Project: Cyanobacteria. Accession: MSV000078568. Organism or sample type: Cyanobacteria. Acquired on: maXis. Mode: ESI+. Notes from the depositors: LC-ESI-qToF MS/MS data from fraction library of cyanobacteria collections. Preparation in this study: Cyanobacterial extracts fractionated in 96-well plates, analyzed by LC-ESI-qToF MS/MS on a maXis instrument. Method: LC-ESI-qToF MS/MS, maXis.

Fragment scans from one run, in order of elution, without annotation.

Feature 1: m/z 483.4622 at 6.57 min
Ion at 395.313, int. 1.00
Ion at 480.274, int. 0.49
Ion at 481.278, int. 0.40
Ion at 480.331, int. 0.38
Ion at 452.257, int. 0.35
Ion at 379.316, int. 0.32
Ion at 177.110, int. 0.32
Ion at 396.320, int. 0.27
Ion at 448.769, int. 0.27
Ion at 247.207, int. 0.25
Ion at 133.085, int. 0.25
Ion at 236.147, int. 0.23
Ion at 359.205, int. 0.22
Ion at 209.119, int. 0.22
Ion at 238.010, int. 0.19
Ion at 397.312, int. 0.19
Ion at 165.136, int. 0.18
Ion at 392.678, int. 0.18
Ion at 246.086, int. 0.18
Ion at 259.118, int. 0.18
Ion at 359.678, int. 0.18
Ion at 382.350, int. 0.18
Ion at 480.796, int. 0.18
Ion at 423.208, int. 0.17
Ion at 481.873, int. 0.17
Ion at 232.125, int. 0.17
Ion at 481.808, int. 0.17
Ion at 190.172, int. 0.16

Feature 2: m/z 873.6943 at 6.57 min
Ion at 871.517, int. 1.00
Ion at 871.631, int. 0.46
Ion at 184.071, int. 0.39
Ion at 871.456, int. 0.37
Ion at 317.094, int. 0.31
Ion at 691.464, int. 0.30
Ion at 852.545, int. 0.29
Ion at 556.681, int. 0.28
Ion at 481.280, int. 0.27
Ion at 733.610, int. 0.27
Ion at 472.378, int. 0.26
Ion at 231.093, int. 0.25
Ion at 373.192, int. 0.25
Ion at 469.226, int. 0.25
Ion at 813.990, int. 0.25
Ion at 203.075, int. 0.25
Ion at 585.408, int. 0.25
Ion at 180.091, int. 0.24
Ion at 542.315, int. 0.24
Ion at 420.193, int. 0.24
Ion at 758.417, int. 0.24
Ion at 763.342, int. 0.24
Ion at 781.480, int. 0.24
Ion at 203.946, int. 0.23
Ion at 438.898, int. 0.23
Ion at 567.313, int. 0.23
Ion at 733.432, int. 0.23
Ion at 819.626, int. 0.23

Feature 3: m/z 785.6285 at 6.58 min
Ion at 277.189, int. 1.00
Ion at 783.537, int. 0.99
Ion at 438.223, int. 0.97
Ion at 470.377, int. 0.92
Ion at 781.508, int. 0.88
Ion at 484.402, int. 0.83
Ion at 184.077, int. 0.82
Ion at 200.151, int. 0.78
Ion at 657.520, int. 0.77
Ion at 467.215, int. 0.75
Ion at 191.104, int. 0.74
Ion at 303.146, int. 0.72
Ion at 772.971, int. 0.72
Ion at 148.119, int. 0.71
Ion at 355.224, int. 0.71
Ion at 729.149, int. 0.71
Ion at 163.814, int. 0.69
Ion at 226.952, int. 0.69
Ion at 158.968, int. 0.68
Ion at 185.078, int. 0.68
Ion at 591.349, int. 0.68
Ion at 752.496, int. 0.68
Ion at 783.428, int. 0.68
Ion at 420.198, int. 0.66
Ion at 614.418, int. 0.66
Ion at 182.137, int. 0.65
Ion at 474.217, int. 0.65
Ion at 232.022, int. 0.63

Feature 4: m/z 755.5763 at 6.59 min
Ion at 684.424, int. 1.00
Ion at 752.553, int. 1.00
Ion at 400.178, int. 0.99
Ion at 752.851, int. 0.88
Ion at 753.569, int. 0.86
Ion at 745.379, int. 0.85
Ion at 203.166, int. 0.83
Ion at 487.196, int. 0.82
Ion at 270.986, int. 0.80
Ion at 309.270, int. 0.80
Ion at 350.884, int. 0.80
Ion at 736.515, int. 0.80
Ion at 582.283, int. 0.74
Ion at 679.493, int. 0.74
Ion at 732.463, int. 0.74
Ion at 295.049, int. 0.72
Ion at 444.292, int. 0.72
Ion at 614.517, int. 0.72
Ion at 419.182, int. 0.71
Ion at 163.153, int. 0.69
Ion at 413.288, int. 0.69
Ion at 422.934, int. 0.69
Ion at 426.173, int. 0.69
Ion at 311.928, int. 0.68
Ion at 380.321, int. 0.68
Ion at 576.440, int. 0.68
Ion at 685.179, int. 0.68
Ion at 68.882, int. 0.66

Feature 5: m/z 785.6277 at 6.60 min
Ion at 685.757, int. 1.00
Ion at 670.250, int. 0.97
Ion at 313.272, int. 0.84
Ion at 703.176, int. 0.84
Ion at 683.445, int. 0.81
Ion at 513.119, int. 0.79
Ion at 247.171, int. 0.78
Ion at 556.831, int. 0.73
Ion at 184.068, int. 0.72
Ion at 361.216, int. 0.70
Ion at 603.356, int. 0.70
Ion at 123.082, int. 0.69
Ion at 386.962, int. 0.67
Ion at 720.124, int. 0.66
Ion at 739.031, int. 0.66
Ion at 514.220, int. 0.64
Ion at 518.288, int. 0.64
Ion at 783.517, int. 0.64
Ion at 369.205, int. 0.63
Ion at 476.300, int. 0.63
Ion at 515.366, int. 0.63
Ion at 567.252, int. 0.63
Ion at 584.426, int. 0.63
Ion at 266.927, int. 0.61
Ion at 632.687, int. 0.60
Ion at 672.462, int. 0.60
Ion at 222.090, int. 0.58
Ion at 224.048, int. 0.58

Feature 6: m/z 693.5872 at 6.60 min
Ion at 691.505, int. 1.00
Ion at 264.281, int. 0.80
Ion at 372.719, int. 0.80
Ion at 491.289, int. 0.76
Ion at 296.133, int. 0.74
Ion at 384.996, int. 0.73
Ion at 430.906, int. 0.73
Ion at 128.102, int. 0.71
Ion at 440.433, int. 0.70
Ion at 568.105, int. 0.70
Ion at 691.439, int. 0.70
Ion at 123.102, int. 0.69
Ion at 355.374, int. 0.69
Ion at 451.358, int. 0.69
Ion at 355.074, int. 0.66
Ion at 244.139, int. 0.63
Ion at 364.141, int. 0.61
Ion at 167.034, int. 0.60
Ion at 239.243, int. 0.60
Ion at 363.978, int. 0.60
Ion at 432.862, int. 0.60
Ion at 557.216, int. 0.60
Ion at 657.837, int. 0.60
Ion at 319.099, int. 0.59
Ion at 501.080, int. 0.59
Ion at 690.417, int. 0.59
Ion at 444.300, int. 0.57
Ion at 476.873, int. 0.57

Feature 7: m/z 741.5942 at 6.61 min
Ion at 184.073, int. 1.00
Ion at 647.189, int. 0.92
Ion at 256.119, int. 0.78
Ion at 480.251, int. 0.78
Ion at 393.906, int. 0.77
Ion at 737.496, int. 0.77
Ion at 204.088, int. 0.75
Ion at 404.253, int. 0.75
Ion at 440.033, int. 0.74
Ion at 477.199, int. 0.73
Ion at 693.873, int. 0.70
Ion at 737.448, int. 0.68
Ion at 351.283, int. 0.66
Ion at 163.112, int. 0.65
Ion at 236.148, int. 0.65
Ion at 223.203, int. 0.64
Ion at 419.184, int. 0.62
Ion at 656.399, int. 0.62
Ion at 738.096, int. 0.62
Ion at 739.973, int. 0.61
Ion at 368.437, int. 0.58
Ion at 723.867, int. 0.58
Ion at 734.323, int. 0.58
Ion at 346.271, int. 0.57
Ion at 419.317, int. 0.57
Ion at 576.431, int. 0.57
Ion at 727.963, int. 0.57
Ion at 707.848, int. 0.56

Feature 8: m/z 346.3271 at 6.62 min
Ion at 276.272, int. 1.00
Ion at 344.277, int. 0.54
Ion at 59.054, int. 0.48
Ion at 245.064, int. 0.47
Ion at 326.264, int. 0.47
Ion at 164.827, int. 0.44
Ion at 299.733, int. 0.44
Ion at 179.078, int. 0.43
Ion at 217.107, int. 0.43
Ion at 277.276, int. 0.43
Ion at 284.918, int. 0.43
Ion at 223.064, int. 0.40
Ion at 261.745, int. 0.40
Ion at 121.111, int. 0.38
Ion at 277.183, int. 0.38
Ion at 121.062, int. 0.37
Ion at 149.133, int. 0.36
Ion at 272.899, int. 0.35
Ion at 287.119, int. 0.35
Ion at 128.106, int. 0.34
Ion at 176.132, int. 0.34
Ion at 163.138, int. 0.34
Ion at 344.144, int. 0.34
Ion at 283.161, int. 0.32
Ion at 265.213, int. 0.31
Ion at 251.239, int. 0.26
Ion at 276.297, int. 0.23

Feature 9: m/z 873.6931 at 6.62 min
Ion at 184.072, int. 1.00
Ion at 871.521, int. 0.77
Ion at 513.575, int. 0.56
Ion at 870.562, int. 0.47
Ion at 500.421, int. 0.45
Ion at 666.804, int. 0.41
Ion at 89.866, int. 0.40
Ion at 251.018, int. 0.39
Ion at 474.370, int. 0.39
Ion at 514.261, int. 0.37
Ion at 178.105, int. 0.36
Ion at 720.200, int. 0.36
Ion at 545.239, int. 0.35
Ion at 227.112, int. 0.34
Ion at 735.094, int. 0.33
Ion at 857.305, int. 0.33
Ion at 868.059, int. 0.33
Ion at 195.055, int. 0.33
Ion at 632.362, int. 0.33
Ion at 458.338, int. 0.32
Ion at 869.598, int. 0.32
Ion at 442.989, int. 0.31
Ion at 555.269, int. 0.31
Ion at 618.400, int. 0.31
Ion at 564.762, int. 0.30
Ion at 602.345, int. 0.30
Ion at 798.876, int. 0.30
Ion at 858.564, int. 0.30

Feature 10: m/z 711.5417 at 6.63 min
Ion at 432.419, int. 1.00
Ion at 296.192, int. 0.98
Ion at 492.543, int. 0.96
Ion at 628.376, int. 0.95
Ion at 298.147, int. 0.93
Ion at 372.274, int. 0.88
Ion at 651.778, int. 0.88
Ion at 164.939, int. 0.86
Ion at 225.161, int. 0.84
Ion at 708.501, int. 0.84
Ion at 226.983, int. 0.82
Ion at 635.765, int. 0.82
Ion at 674.487, int. 0.80
Ion at 692.490, int. 0.80
Ion at 132.992, int. 0.79
Ion at 652.088, int. 0.79
Ion at 653.349, int. 0.77
Ion at 709.395, int. 0.77
Ion at 647.888, int. 0.75
Ion at 682.487, int. 0.75
Ion at 156.099, int. 0.73
Ion at 337.061, int. 0.73
Ion at 351.249, int. 0.73
Ion at 385.176, int. 0.73
Ion at 634.346, int. 0.73
Ion at 346.265, int. 0.71
Ion at 348.038, int. 0.71
Ion at 381.106, int. 0.71

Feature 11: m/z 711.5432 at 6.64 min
Ion at 707.465, int. 1.00
Ion at 514.360, int. 0.93
Ion at 709.454, int. 0.88
Ion at 430.272, int. 0.87
Ion at 690.466, int. 0.82
Ion at 250.174, int. 0.78
Ion at 375.251, int. 0.78
Ion at 461.325, int. 0.78
Ion at 383.203, int. 0.74
Ion at 371.215, int. 0.72
Ion at 350.891, int. 0.70
Ion at 691.448, int. 0.70
Ion at 315.191, int. 0.67
Ion at 371.162, int. 0.67
Ion at 507.241, int. 0.67
Ion at 668.125, int. 0.67
Ion at 346.266, int. 0.66
Ion at 439.111, int. 0.66
Ion at 184.073, int. 0.64
Ion at 441.307, int. 0.64
Ion at 466.253, int. 0.64
Ion at 536.516, int. 0.64
Ion at 594.834, int. 0.64
Ion at 155.084, int. 0.63
Ion at 374.073, int. 0.63
Ion at 539.858, int. 0.63
Ion at 201.171, int. 0.62
Ion at 303.196, int. 0.62

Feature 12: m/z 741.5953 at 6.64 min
Ion at 738.005, int. 1.00
Ion at 738.394, int. 1.00
Ion at 153.140, int. 0.89
Ion at 225.164, int. 0.89
Ion at 209.085, int. 0.81
Ion at 386.368, int. 0.81
Ion at 555.377, int. 0.77
Ion at 175.143, int. 0.73
Ion at 638.220, int. 0.73
Ion at 348.172, int. 0.72
Ion at 341.275, int. 0.70
Ion at 736.719, int. 0.70
Ion at 165.088, int. 0.69
Ion at 346.326, int. 0.69
Ion at 565.841, int. 0.69
Ion at 725.415, int. 0.69
Ion at 739.468, int. 0.69
Ion at 511.161, int. 0.67
Ion at 553.232, int. 0.67
Ion at 209.108, int. 0.66
Ion at 659.334, int. 0.66
Ion at 247.058, int. 0.64
Ion at 330.854, int. 0.63
Ion at 584.768, int. 0.63
Ion at 591.398, int. 0.63
Ion at 678.508, int. 0.63
Ion at 715.966, int. 0.63
Ion at 738.333, int. 0.63

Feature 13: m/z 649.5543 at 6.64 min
Ion at 346.269, int. 1.00
Ion at 441.875, int. 0.63
Ion at 601.311, int. 0.59
Ion at 236.154, int. 0.55
Ion at 432.742, int. 0.55
Ion at 533.833, int. 0.53
Ion at 637.426, int. 0.52
Ion at 165.052, int. 0.51
Ion at 323.225, int. 0.51
Ion at 184.082, int. 0.50
Ion at 211.063, int. 0.50
Ion at 302.097, int. 0.50
Ion at 342.231, int. 0.50
Ion at 607.043, int. 0.48
Ion at 546.629, int. 0.47
Ion at 547.011, int. 0.47
Ion at 633.424, int. 0.47
Ion at 558.942, int. 0.46
Ion at 318.009, int. 0.45
Ion at 325.275, int. 0.45
Ion at 380.326, int. 0.45
Ion at 480.251, int. 0.45
Ion at 201.115, int. 0.44
Ion at 347.271, int. 0.44
Ion at 358.235, int. 0.44
Ion at 537.125, int. 0.44
Ion at 190.038, int. 0.43
Ion at 267.106, int. 0.43

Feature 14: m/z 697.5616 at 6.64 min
Ion at 694.479, int. 1.00
Ion at 347.182, int. 0.85
Ion at 198.081, int. 0.84
Ion at 511.264, int. 0.81
Ion at 632.843, int. 0.78
Ion at 376.146, int. 0.73
Ion at 693.471, int. 0.73
Ion at 297.165, int. 0.72
Ion at 585.803, int. 0.70
Ion at 184.057, int. 0.69
Ion at 223.114, int. 0.69
Ion at 675.779, int. 0.69
Ion at 168.139, int. 0.67
Ion at 184.074, int. 0.67
Ion at 287.176, int. 0.67
Ion at 131.108, int. 0.66
Ion at 386.188, int. 0.66
Ion at 526.881, int. 0.66
Ion at 580.254, int. 0.66
Ion at 594.256, int. 0.66
Ion at 393.693, int. 0.64
Ion at 577.128, int. 0.64
Ion at 104.104, int. 0.63
Ion at 277.173, int. 0.63
Ion at 579.717, int. 0.63
Ion at 599.331, int. 0.63
Ion at 695.526, int. 0.63
Ion at 164.184, int. 0.61

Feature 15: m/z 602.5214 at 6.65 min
Ion at 236.147, int. 1.00
Ion at 600.405, int. 0.59
Ion at 144.103, int. 0.57
Ion at 346.200, int. 0.47
Ion at 336.328, int. 0.46
Ion at 566.343, int. 0.43
Ion at 439.161, int. 0.41
Ion at 276.210, int. 0.38
Ion at 524.472, int. 0.38
Ion at 270.211, int. 0.37
Ion at 382.183, int. 0.35
Ion at 397.270, int. 0.34
Ion at 571.454, int. 0.34
Ion at 180.099, int. 0.33
Ion at 588.296, int. 0.33
Ion at 121.099, int. 0.31
Ion at 205.067, int. 0.31
Ion at 435.740, int. 0.31
Ion at 599.351, int. 0.31
Ion at 472.114, int. 0.31
Ion at 319.312, int. 0.30
Ion at 358.698, int. 0.30
Ion at 100.111, int. 0.29
Ion at 207.098, int. 0.29
Ion at 277.150, int. 0.29
Ion at 162.114, int. 0.29
Ion at 180.030, int. 0.29
Ion at 364.204, int. 0.29

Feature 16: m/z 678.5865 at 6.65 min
Ion at 281.100, int. 1.00
Ion at 367.138, int. 0.67
Ion at 675.269, int. 0.67
Ion at 453.169, int. 0.61
Ion at 539.199, int. 0.57
Ion at 606.298, int. 0.46
Ion at 383.101, int. 0.42
Ion at 184.089, int. 0.39
Ion at 306.871, int. 0.39
Ion at 247.096, int. 0.38
Ion at 579.756, int. 0.38
Ion at 557.214, int. 0.37
Ion at 200.027, int. 0.35
Ion at 300.205, int. 0.35
Ion at 121.069, int. 0.33
Ion at 139.114, int. 0.33
Ion at 143.000, int. 0.33
Ion at 213.150, int. 0.33
Ion at 661.343, int. 0.33
Ion at 192.117, int. 0.33
Ion at 385.181, int. 0.32
Ion at 648.526, int. 0.32
Ion at 197.939, int. 0.31
Ion at 289.044, int. 0.31
Ion at 407.214, int. 0.31
Ion at 428.526, int. 0.31
Ion at 641.342, int. 0.31
Ion at 673.402, int. 0.31

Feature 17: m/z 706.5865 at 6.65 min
Ion at 335.263, int. 1.00
Ion at 291.230, int. 0.80
Ion at 703.437, int. 0.79
Ion at 315.234, int. 0.77
Ion at 593.141, int. 0.70
Ion at 688.736, int. 0.67
Ion at 202.118, int. 0.66
Ion at 317.240, int. 0.65
Ion at 408.303, int. 0.65
Ion at 430.923, int. 0.65
Ion at 546.871, int. 0.64
Ion at 291.030, int. 0.61
Ion at 674.358, int. 0.61
Ion at 168.100, int. 0.60
Ion at 640.399, int. 0.60
Ion at 304.145, int. 0.57
Ion at 201.120, int. 0.56
Ion at 466.300, int. 0.56
Ion at 335.197, int. 0.55
Ion at 371.219, int. 0.55
Ion at 497.874, int. 0.55
Ion at 616.798, int. 0.55
Ion at 658.455, int. 0.55
Ion at 680.754, int. 0.55
Ion at 119.082, int. 0.52
Ion at 149.114, int. 0.52
Ion at 583.835, int. 0.52
Ion at 658.338, int. 0.51

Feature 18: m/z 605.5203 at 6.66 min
Ion at 603.422, int. 1.00
Ion at 184.072, int. 0.96
Ion at 366.206, int. 0.81
Ion at 602.426, int. 0.81
Ion at 511.768, int. 0.78
Ion at 236.147, int. 0.76
Ion at 433.897, int. 0.68
Ion at 549.265, int. 0.68
Ion at 296.082, int. 0.67
Ion at 602.858, int. 0.66
Ion at 231.172, int. 0.65
Ion at 185.046, int. 0.62
Ion at 233.191, int. 0.62
Ion at 372.255, int. 0.62
Ion at 543.270, int. 0.61
Ion at 238.225, int. 0.59
Ion at 470.253, int. 0.58
Ion at 330.250, int. 0.56
Ion at 603.331, int. 0.56
Ion at 205.193, int. 0.52
Ion at 285.126, int. 0.51
Ion at 332.082, int. 0.51
Ion at 381.288, int. 0.51
Ion at 412.382, int. 0.51
Ion at 417.188, int. 0.51
Ion at 423.716, int. 0.51
Ion at 487.780, int. 0.51
Ion at 516.085, int. 0.51

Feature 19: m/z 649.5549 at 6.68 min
Ion at 184.075, int. 1.00
Ion at 647.410, int. 0.82
Ion at 375.729, int. 0.72
Ion at 365.129, int. 0.67
Ion at 392.986, int. 0.66
Ion at 259.111, int. 0.61
Ion at 411.171, int. 0.61
Ion at 610.902, int. 0.60
Ion at 555.011, int. 0.59
Ion at 121.106, int. 0.56
Ion at 147.031, int. 0.56
Ion at 568.319, int. 0.55
Ion at 646.273, int. 0.55
Ion at 236.144, int. 0.54
Ion at 487.209, int. 0.54
Ion at 609.516, int. 0.54
Ion at 262.147, int. 0.53
Ion at 455.191, int. 0.53
Ion at 528.252, int. 0.52
Ion at 553.306, int. 0.52
Ion at 298.882, int. 0.51
Ion at 372.193, int. 0.51
Ion at 585.620, int. 0.51
Ion at 634.340, int. 0.51
Ion at 99.043, int. 0.47
Ion at 184.097, int. 0.47
Ion at 315.082, int. 0.47
Ion at 315.191, int. 0.47

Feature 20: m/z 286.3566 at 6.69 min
Ion at 284.331, int. 1.00
Ion at 284.293, int. 0.68
Ion at 284.162, int. 0.59
Ion at 91.977, int. 0.40
Ion at 237.854, int. 0.40
Ion at 59.004, int. 0.39
Ion at 107.040, int. 0.36
Ion at 200.041, int. 0.36
Ion at 142.129, int. 0.35
Ion at 238.837, int. 0.32
Ion at 176.835, int. 0.31
Ion at 175.072, int. 0.30
Ion at 240.121, int. 0.29
Ion at 256.932, int. 0.28
Ion at 267.164, int. 0.27
Ion at 243.199, int. 0.27
Ion at 250.215, int. 0.27
Ion at 134.112, int. 0.26
Ion at 262.089, int. 0.26
Ion at 238.142, int. 0.25
Ion at 151.110, int. 0.24
Ion at 220.933, int. 0.24
Ion at 269.299, int. 0.24
Ion at 233.209, int. 0.23
Ion at 268.300, int. 0.23
Ion at 284.116, int. 0.23
Ion at 233.130, int. 0.23
Ion at 237.989, int. 0.23

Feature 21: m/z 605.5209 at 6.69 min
Ion at 602.417, int. 1.00
Ion at 457.121, int. 0.98
Ion at 603.396, int. 0.95
Ion at 303.194, int. 0.94
Ion at 572.413, int. 0.91
Ion at 327.229, int. 0.82
Ion at 236.143, int. 0.78
Ion at 297.213, int. 0.78
Ion at 306.154, int. 0.78
Ion at 382.303, int. 0.78
Ion at 261.159, int. 0.72
Ion at 305.239, int. 0.71
Ion at 275.050, int. 0.69
Ion at 161.101, int. 0.68
Ion at 211.141, int. 0.68
Ion at 527.146, int. 0.68
Ion at 589.739, int. 0.68
Ion at 273.133, int. 0.66
Ion at 209.119, int. 0.65
Ion at 558.298, int. 0.63
Ion at 565.131, int. 0.63
Ion at 293.203, int. 0.62
Ion at 319.228, int. 0.62
Ion at 381.298, int. 0.62
Ion at 558.157, int. 0.62
Ion at 591.814, int. 0.62
Ion at 602.507, int. 0.62
Ion at 184.070, int. 0.60

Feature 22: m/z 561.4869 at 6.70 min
Ion at 303.189, int. 1.00
Ion at 189.167, int. 0.76
Ion at 533.235, int. 0.74
Ion at 426.169, int. 0.71
Ion at 405.702, int. 0.70
Ion at 433.134, int. 0.70
Ion at 559.398, int. 0.68
Ion at 504.279, int. 0.67
Ion at 287.153, int. 0.66
Ion at 302.146, int. 0.66
Ion at 375.198, int. 0.66
Ion at 493.289, int. 0.66
Ion at 155.015, int. 0.64
Ion at 536.908, int. 0.64
Ion at 405.133, int. 0.62
Ion at 319.146, int. 0.61
Ion at 258.887, int. 0.59
Ion at 104.104, int. 0.57
Ion at 276.239, int. 0.57
Ion at 243.195, int. 0.55
Ion at 382.183, int. 0.55
Ion at 400.322, int. 0.55
Ion at 468.335, int. 0.53
Ion at 511.818, int. 0.53
Ion at 368.857, int. 0.51
Ion at 264.964, int. 0.50
Ion at 475.389, int. 0.50
Ion at 190.126, int. 0.47

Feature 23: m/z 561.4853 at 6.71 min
Ion at 559.402, int. 1.00
Ion at 288.918, int. 0.83
Ion at 364.666, int. 0.78
Ion at 403.234, int. 0.67
Ion at 220.938, int. 0.66
Ion at 259.114, int. 0.65
Ion at 476.670, int. 0.63
Ion at 403.845, int. 0.62
Ion at 558.396, int. 0.61
Ion at 111.042, int. 0.55
Ion at 146.981, int. 0.55
Ion at 414.730, int. 0.55
Ion at 500.306, int. 0.55
Ion at 410.288, int. 0.54
Ion at 437.728, int. 0.54
Ion at 287.103, int. 0.52
Ion at 366.119, int. 0.52
Ion at 492.793, int. 0.52
Ion at 277.220, int. 0.51
Ion at 373.223, int. 0.51
Ion at 136.073, int. 0.49
Ion at 521.242, int. 0.49
Ion at 409.080, int. 0.48
Ion at 559.710, int. 0.48
Ion at 236.139, int. 0.46
Ion at 491.837, int. 0.46
Ion at 274.889, int. 0.45
Ion at 386.263, int. 0.45

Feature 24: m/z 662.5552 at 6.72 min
Ion at 660.433, int. 1.00
Ion at 514.731, int. 0.95
Ion at 238.942, int. 0.92
Ion at 158.964, int. 0.84
Ion at 504.561, int. 0.83
Ion at 202.897, int. 0.81
Ion at 236.151, int. 0.81
Ion at 265.160, int. 0.81
Ion at 526.252, int. 0.81
Ion at 576.708, int. 0.78
Ion at 315.043, int. 0.77
Ion at 403.178, int. 0.77
Ion at 441.140, int. 0.77
Ion at 162.080, int. 0.73
Ion at 184.072, int. 0.73
Ion at 470.180, int. 0.73
Ion at 204.137, int. 0.72
Ion at 571.426, int. 0.72
Ion at 656.186, int. 0.72
Ion at 329.199, int. 0.70
Ion at 512.444, int. 0.70
Ion at 538.271, int. 0.70
Ion at 582.203, int. 0.70
Ion at 605.422, int. 0.70
Ion at 113.064, int. 0.69
Ion at 209.117, int. 0.69
Ion at 355.105, int. 0.69
Ion at 496.233, int. 0.69

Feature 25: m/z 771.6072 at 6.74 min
Ion at 547.366, int. 1.00
Ion at 765.738, int. 0.98
Ion at 169.072, int. 0.95
Ion at 749.554, int. 0.90
Ion at 416.227, int. 0.88
Ion at 501.241, int. 0.86
Ion at 306.208, int. 0.84
Ion at 131.083, int. 0.82
Ion at 529.370, int. 0.82
Ion at 615.421, int. 0.82
Ion at 635.360, int. 0.81
Ion at 239.142, int. 0.79
Ion at 593.433, int. 0.79
Ion at 761.894, int. 0.79
Ion at 768.709, int. 0.79
Ion at 479.324, int. 0.75
Ion at 232.163, int. 0.74
Ion at 448.307, int. 0.74
Ion at 546.309, int. 0.74
Ion at 632.864, int. 0.74
Ion at 201.109, int. 0.72
Ion at 578.119, int. 0.72
Ion at 695.186, int. 0.72
Ion at 726.489, int. 0.72
Ion at 768.506, int. 0.72
Ion at 430.899, int. 0.70
Ion at 545.761, int. 0.70
Ion at 620.908, int. 0.70

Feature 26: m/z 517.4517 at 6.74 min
Ion at 496.398, int. 1.00
Ion at 507.493, int. 0.93
Ion at 231.042, int. 0.91
Ion at 514.412, int. 0.91
Ion at 309.709, int. 0.86
Ion at 194.021, int. 0.84
Ion at 494.723, int. 0.80
Ion at 458.224, int. 0.79
Ion at 515.277, int. 0.79
Ion at 232.927, int. 0.77
Ion at 241.094, int. 0.77
Ion at 409.237, int. 0.77
Ion at 423.185, int. 0.77
Ion at 515.806, int. 0.77
Ion at 250.118, int. 0.75
Ion at 330.717, int. 0.75
Ion at 417.742, int. 0.75
Ion at 429.322, int. 0.75
Ion at 514.316, int. 0.75
Ion at 300.209, int. 0.73
Ion at 373.131, int. 0.73
Ion at 349.176, int. 0.71
Ion at 445.304, int. 0.71
Ion at 369.126, int. 0.70
Ion at 401.314, int. 0.70
Ion at 477.157, int. 0.70
Ion at 514.984, int. 0.70
Ion at 169.095, int. 0.68

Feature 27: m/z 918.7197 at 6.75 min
Ion at 184.072, int. 1.00
Ion at 677.979, int. 0.89
Ion at 422.277, int. 0.76
Ion at 401.147, int. 0.75
Ion at 789.990, int. 0.70
Ion at 600.356, int. 0.67
Ion at 128.104, int. 0.64
Ion at 445.350, int. 0.62
Ion at 345.161, int. 0.61
Ion at 464.258, int. 0.61
Ion at 491.145, int. 0.61
Ion at 871.546, int. 0.61
Ion at 301.085, int. 0.60
Ion at 764.665, int. 0.60
Ion at 735.570, int. 0.59
Ion at 758.701, int. 0.59
Ion at 358.239, int. 0.58
Ion at 416.263, int. 0.55
Ion at 661.590, int. 0.55
Ion at 870.577, int. 0.54
Ion at 340.023, int. 0.52
Ion at 413.252, int. 0.52
Ion at 648.436, int. 0.52
Ion at 673.718, int. 0.52
Ion at 452.242, int. 0.51
Ion at 452.399, int. 0.51
Ion at 561.446, int. 0.51
Ion at 565.989, int. 0.51

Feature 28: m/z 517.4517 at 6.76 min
Ion at 514.410, int. 1.00
Ion at 515.297, int. 0.62
Ion at 515.413, int. 0.54
Ion at 480.301, int. 0.44
Ion at 508.880, int. 0.43
Ion at 448.280, int. 0.42
Ion at 123.081, int. 0.41
Ion at 238.174, int. 0.41
Ion at 467.140, int. 0.41
Ion at 457.526, int. 0.40
Ion at 514.556, int. 0.40
Ion at 104.106, int. 0.39
Ion at 496.979, int. 0.39
Ion at 433.157, int. 0.38
Ion at 350.717, int. 0.37
Ion at 295.115, int. 0.37
Ion at 327.281, int. 0.37
Ion at 339.224, int. 0.37
Ion at 405.151, int. 0.37
Ion at 494.790, int. 0.37
Ion at 340.134, int. 0.36
Ion at 394.449, int. 0.36
Ion at 398.120, int. 0.36
Ion at 424.246, int. 0.36
Ion at 496.292, int. 0.36
Ion at 505.242, int. 0.36
Ion at 236.150, int. 0.35
Ion at 353.679, int. 0.35

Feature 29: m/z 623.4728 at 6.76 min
Ion at 623.467, int. 1.00
Ion at 511.260, int. 0.66
Ion at 459.448, int. 0.62
Ion at 147.075, int. 0.47
Ion at 154.058, int. 0.47
Ion at 227.127, int. 0.47
Ion at 149.071, int. 0.46
Ion at 503.668, int. 0.46
Ion at 350.852, int. 0.44
Ion at 480.301, int. 0.44
Ion at 133.063, int. 0.43
Ion at 146.984, int. 0.43
Ion at 226.950, int. 0.43
Ion at 309.118, int. 0.42
Ion at 380.314, int. 0.42
Ion at 405.402, int. 0.42
Ion at 331.083, int. 0.41
Ion at 565.350, int. 0.41
Ion at 611.888, int. 0.41
Ion at 139.152, int. 0.40
Ion at 344.105, int. 0.40
Ion at 564.357, int. 0.40
Ion at 139.112, int. 0.39
Ion at 213.069, int. 0.38
Ion at 221.161, int. 0.38
Ion at 341.206, int. 0.38
Ion at 343.249, int. 0.38
Ion at 347.272, int. 0.38

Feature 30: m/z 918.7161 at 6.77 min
Ion at 184.070, int. 1.00
Ion at 677.960, int. 0.62
Ion at 629.561, int. 0.58
Ion at 789.994, int. 0.51
Ion at 189.091, int. 0.50
Ion at 237.100, int. 0.46
Ion at 399.909, int. 0.46
Ion at 486.689, int. 0.46
Ion at 217.204, int. 0.46
Ion at 260.145, int. 0.43
Ion at 310.277, int. 0.43
Ion at 346.138, int. 0.43
Ion at 513.324, int. 0.42
Ion at 399.225, int. 0.41
Ion at 679.457, int. 0.41
Ion at 812.683, int. 0.41
Ion at 235.186, int. 0.40
Ion at 612.469, int. 0.40
Ion at 717.289, int. 0.40
Ion at 475.104, int. 0.39
Ion at 560.380, int. 0.39
Ion at 233.234, int. 0.39
Ion at 680.403, int. 0.39
Ion at 721.308, int. 0.39
Ion at 453.331, int. 0.38
Ion at 669.728, int. 0.38
Ion at 181.132, int. 0.37
Ion at 886.550, int. 0.37
